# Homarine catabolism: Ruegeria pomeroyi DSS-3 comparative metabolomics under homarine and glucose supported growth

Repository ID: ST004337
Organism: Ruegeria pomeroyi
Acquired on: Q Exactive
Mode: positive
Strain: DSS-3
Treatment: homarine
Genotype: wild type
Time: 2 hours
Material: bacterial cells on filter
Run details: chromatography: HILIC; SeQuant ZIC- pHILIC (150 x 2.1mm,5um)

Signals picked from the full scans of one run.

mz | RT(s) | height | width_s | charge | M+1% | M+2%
219.0054 | 791 | 1.6e4 | 15 | - | - | -
400.8878 | 792 | 2.2e4 | 20 | - | - | -
148.0727 | 792 | 1.9e4 | 55 | - | - | -
187.9449 | 793 | 2.0e4 | 65 | - | - | -
298.9090 | 794 | 4.5e4 | 55 | 1 | 23 | -
300.9769 | 795 | 6.8e4 | 90 | - | - | -
202.9178 | 795 | 2.7e4 | 32 | - | - | -
218.8958 | 795 | 1.9e4 | 53 | - | - | -
60.0582 | 797 | 1.7e5 | 16 | - | - | -
161.9989 | 797 | 3.9e4 | 74 | - | - | -
138.0914 | 798 | 6.8e4 | 11 | - | - | -
140.0213 | 798 | 4.8e4 | 92 | - | - | -
252.0457 | 799 | 2.3e4 | 40 | - | - | -
239.9643 | 799 | 2.2e4 | 58 | - | - | -
223.9867 | 800 | 1.8e4 | 57 | - | - | -
123.0074 | 801 | 2.6e4 | 71 | - | - | -
304.9370 | 801 | 1.7e4 | 65 | - | - | -
62.9825 | 802 | 1.2e5 | 112 | - | - | -
165.0708 | 802 | 8.0e4 | 104 | - | - | -
151.0354 | 802 | 6.5e4 | 135 | - | - | -
195.9746 | 802 | 4.7e4 | 67 | - | - | -
143.0109 | 802 | 2.7e4 | 52 | - | - | -
137.9805 | 802 | 2.2e4 | 51 | - | - | -
268.8935 | 802 | 1.7e4 | 68 | - | - | -
84.0644 | 803 | 1.3e5 | 102 | - | - | -
186.9442 | 803 | 1.3e5 | 68 | - | - | -
120.9725 | 803 | 1.1e5 | 63 | 1 | 17 | 16
199.0416 | 803 | 2.9e4 | 66 | - | - | -
237.0011 | 803 | 2.6e4 | 52 | - | - | -
192.0619 | 803 | 2.4e4 | 85 | - | - | -
318.1123 | 803 | 2.1e4 | 73 | - | - | -
136.9499 | 803 | 2.1e4 | 78 | - | - | -
181.0308 | 804 | 8.5e4 | 75 | - | - | -
202.9224 | 804 | 4.5e4 | 66 | - | - | -
198.9498 | 804 | 3.8e4 | 85 | - | - | -
181.0478 | 804 | 3.1e4 | 54 | - | - | -
184.0752 | 805 | 2.0e4 | 71 | - | - | -
122.0066 | 806 | 1.8e5 | 80 | - | - | -
144.9276 | 806 | 1.1e5 | 70 | - | - | -
199.9838 | 806 | 1.6e4 | 40 | - | - | -
